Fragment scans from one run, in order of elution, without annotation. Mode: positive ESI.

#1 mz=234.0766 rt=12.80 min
-----
112.0739	33
118.0617	5
144.9933	100
188.9842	4
234.0775	62
-----

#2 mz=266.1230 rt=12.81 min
-----
86.0607	6
98.0606	7
104.0711	6
116.0713	11
182.0807	5
230.1023	18
248.1129	100
249.1166	5
266.1239	18
-----

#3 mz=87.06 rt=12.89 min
-----
69.0344	9
70.0297	100
70.0661	87
87.0561	34
-----

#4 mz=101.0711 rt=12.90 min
-----
55.0553	12
56.0505	11
58.0661	4
59.0614	100
60.0453	8
74.0972	8
83.0863	12
84.0452	8
-----

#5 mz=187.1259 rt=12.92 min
-----
83.0863	16
88.0223	100
187.1266	36
-----

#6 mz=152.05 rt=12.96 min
-----
58.0662	21
59.0740	30
59.9346	3
75.1053	3
95.8632	3
152.0478	100
-----

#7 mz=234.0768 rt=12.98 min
-----
88.0223	7
112.0737	27
131.0549	5
144.9933	100
221.9227	6
234.0773	53
-----

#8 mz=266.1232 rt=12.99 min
-----
86.0609	9
87.0450	5
98.0608	13
104.0717	8
116.0713	10
182.0813	8
230.1031	19
248.1133	100
249.1160	6
266.1237	20
-----

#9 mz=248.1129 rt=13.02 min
-----
70.0664	4
83.0321	4
86.0609	22
87.0447	14
97.0291	7
98.0608	31
104.0713	7
116.0712	21
116.0790	4
139.0055	4
151.8410	5
182.0815	20
194.0821	7
230.1035	24
248.1134	100
-----

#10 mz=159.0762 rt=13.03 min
-----
70.0661	100
113.0715	76
114.0558	16
115.0872	10
159.0771	21
-----

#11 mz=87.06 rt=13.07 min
-----
69.0344	10
70.0297	38
70.0661	100
87.0561	7
-----

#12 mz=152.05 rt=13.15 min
-----
58.0662	23
59.0739	28
152.0476	100
-----

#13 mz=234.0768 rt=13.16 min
-----
88.0225	4
112.0737	36
144.9935	100
180.7870	5
234.0778	61
-----

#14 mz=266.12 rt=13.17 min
-----
182.0826	4
230.1030	15
241.9894	4
248.1134	100
-----

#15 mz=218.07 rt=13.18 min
-----
88.0222	4
89.9187	4
111.0450	7
136.0396	6
155.0706	8
172.0600	5
173.0817	7
182.0451	10
200.0559	65
218.0666	100
-----

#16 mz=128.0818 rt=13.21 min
-----
55.0553	4
86.0609	85
111.0559	19
128.0823	100
-----

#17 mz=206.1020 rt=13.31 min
-----
57.0708	1
60.0454	6
80.0503	4
84.0450	1
110.0606	7
114.0553	1
116.0535	6
122.0607	10
124.0763	3
134.0606	3
140.0706	7
142.0355	1
149.0235	7
150.0269	1
152.0710	7
170.0815	22
188.0921	17
206.1028	100
-----

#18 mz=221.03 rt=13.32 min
-----
62.9827	8
87.9778	24
105.0041	15
117.9881	51
142.9827	5
160.9937	100
221.0269	5
-----

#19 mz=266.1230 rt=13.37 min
-----
59.9196	6
86.0608	8
87.0447	6
104.1075	10
230.1030	15
241.9873	13
248.1131	100
266.1245	27
-----

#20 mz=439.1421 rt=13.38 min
-----
58.9967	1
277.0900	16
414.2514	1
421.6906	1
439.1436	100
-----

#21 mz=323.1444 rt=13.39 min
-----
88.0397	9
142.0866	11
146.0817	11
160.0971	11
186.0765	100
204.0877	15
211.1083	79
269.1132	57
278.7856	8
302.9718	8
305.1341	42
323.1452	43
-----

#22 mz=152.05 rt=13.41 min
-----
58.0662	26
59.0740	30
107.8897	2
152.0476	100
-----

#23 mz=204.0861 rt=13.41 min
-----
56.0505	3
70.0660	19
102.0557	10
103.0396	12
114.0555	44
130.0503	6
149.0240	9
158.0815	65
204.0871	100
-----

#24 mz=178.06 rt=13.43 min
-----
61.0406	100
74.0245	13
88.0222	6
117.0298	12
134.0566	5
-----

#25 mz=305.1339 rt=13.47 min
-----
186.0765	100
211.1080	20
269.1128	24
305.1357	42
-----

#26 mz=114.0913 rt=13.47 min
-----
55.0552	2
68.0504	17
69.0342	2
69.0707	5
70.0660	2
72.0815	4
74.0245	2
79.0549	6
86.0606	4
95.0610	5
96.0643	2
96.0814	6
97.0659	2
98.0606	6
114.0918	100
-----

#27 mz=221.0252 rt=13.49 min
-----
62.9827	6
87.9777	36
105.0040	17
117.9881	53
142.9834	6
160.9938	100
221.0266	6
-----

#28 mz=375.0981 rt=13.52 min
-----
83.0225	100
95.0117	4
139.0117	31
199.0442	89
205.0990	5
270.8696	6
271.8661	5
275.2679	5
290.7845	5
-----

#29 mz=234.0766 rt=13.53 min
-----
57.0711	5
98.0847	5
112.0740	23
120.8696	5
144.9934	100
168.1219	5
213.0067	5
234.0774	43
-----

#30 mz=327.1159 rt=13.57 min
-----
98.9849	100
174.9926	27
183.1184	5
237.0852	6
327.1164	48
-----

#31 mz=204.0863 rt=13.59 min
-----
57.0708	5
70.0661	23
102.0557	11
103.0397	13
114.0555	41
149.0238	22
158.0816	64
204.0873	100
-----

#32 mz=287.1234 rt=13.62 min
-----
65.9255	5
75.0450	6
85.0234	6
93.0555	14
135.0706	7
185.0932	29
186.0965	7
188.8054	6
197.0935	12
211.1080	100
212.1122	6
235.8629	6
269.1133	86
-----

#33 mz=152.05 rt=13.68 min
-----
53.9665	2
58.0661	21
59.0740	35
66.8912	2
152.0476	100
-----

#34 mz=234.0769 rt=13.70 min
-----
112.0740	33
144.9934	100
234.0778	57
-----

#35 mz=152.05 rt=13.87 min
-----
58.0662	30
59.0739	34
82.9312	2
130.1548	2
152.0476	100
-----

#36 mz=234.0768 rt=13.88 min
-----
112.0740	29
144.9934	100
234.0773	51
-----

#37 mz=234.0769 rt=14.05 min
-----
104.9927	10
112.0738	29
144.9934	100
234.0775	53
-----

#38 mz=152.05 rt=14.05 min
-----
58.0662	22
59.0740	33
143.9325	2
152.0476	100
-----

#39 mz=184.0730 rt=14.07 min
-----
60.0818	13
86.0972	52
125.0003	24
184.0738	100
-----

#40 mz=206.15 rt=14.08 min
-----
57.0710	5
86.0974	22
116.0536	18
146.9822	100
149.0240	28
206.1522	32
-----

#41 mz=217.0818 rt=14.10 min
-----
56.0506	7
58.0662	6
102.0557	85
111.0446	17
143.0818	32
155.0708	19
171.0766	7
173.0815	13
189.0875	100
199.0730	5
217.0827	19
-----

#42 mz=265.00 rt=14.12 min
-----
223.9776	45
241.9881	100
256.0031	33
-----

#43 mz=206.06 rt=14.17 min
-----
57.0709	5
86.0972	21
116.0535	11
146.9821	100
149.0238	22
-----

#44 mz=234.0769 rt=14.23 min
-----
112.0739	36
144.9935	100
234.0777	61
-----

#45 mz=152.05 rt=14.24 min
-----
56.0547	2
58.0662	19
59.0740	28
152.0477	100
-----

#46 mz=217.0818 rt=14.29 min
-----
56.0504	6
58.0662	14
70.0661	4
102.0557	100
111.0447	12
124.9382	4
143.0822	31
155.0707	15
171.0769	16
173.0815	5
189.0875	90
217.0825	14
-----

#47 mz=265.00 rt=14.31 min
-----
63.0942	4
175.1092	6
223.9778	28
241.9886	100
256.0040	20
265.0040	69
-----

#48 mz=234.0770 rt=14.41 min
-----
112.0741	33
144.9934	100
234.0772	53
-----

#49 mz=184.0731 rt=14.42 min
-----
60.0818	13
86.0973	53
125.0003	22
184.0738	100
-----

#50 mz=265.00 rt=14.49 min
-----
78.8858	6
87.9076	5
223.9774	33
241.9886	100
256.0035	27
258.1646	6
-----

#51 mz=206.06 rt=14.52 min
-----
86.0971	21
116.0535	11
146.9821	100
149.0236	21
-----

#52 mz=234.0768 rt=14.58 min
-----
102.0556	5
112.0738	31
144.9932	100
234.0768	69
-----

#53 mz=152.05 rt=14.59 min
-----
58.0661	30
59.0740	34
99.8980	2
152.0477	100
-----

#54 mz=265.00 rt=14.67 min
-----
52.9945	4
223.9782	29
241.9880	100
256.0033	28
-----

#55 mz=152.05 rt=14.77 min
-----
58.0662	22
59.0740	34
89.0606	2
109.8799	2
152.0476	100
-----

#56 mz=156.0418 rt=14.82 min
-----
74.0974	20
76.0696	2
110.0717	18
130.0633	14
150.0538	2
156.0424	100
-----

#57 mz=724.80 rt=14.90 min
-----
136.9405	100
234.9177	64
332.8941	18
-----

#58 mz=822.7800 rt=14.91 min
-----
136.9405	100
234.9176	83
332.8954	29
528.8469	8
-----

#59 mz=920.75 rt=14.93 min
-----
136.9404	92
234.9175	100
332.8946	42
528.8484	4
626.8208	4
-----

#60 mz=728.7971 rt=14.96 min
-----
136.9406	100
138.9385	77
170.1871	6
234.9182	48
236.9161	60
332.8932	11
334.8935	23
-----

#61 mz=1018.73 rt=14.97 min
-----
136.9404	59
234.9175	100
332.8944	55
430.8711	8
528.8471	7
626.8254	9
-----

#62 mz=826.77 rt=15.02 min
-----
136.9403	100
138.9385	42
234.9176	60
235.9196	5
236.9159	59
332.8940	10
334.8930	19
-----

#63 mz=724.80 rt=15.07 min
-----
136.9405	100
234.9176	66
332.8948	23
528.8497	5
-----

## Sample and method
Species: Geodermatophilaceae_bacterium
MS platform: Q Exactive
Preparation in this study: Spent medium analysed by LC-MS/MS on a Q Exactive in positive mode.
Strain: URHA0031
Treatment: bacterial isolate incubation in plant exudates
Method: Q Exactive, positive mode, LC-MS/MS
Material: spent medium
Title: Avena isolates exudates uptake
Repository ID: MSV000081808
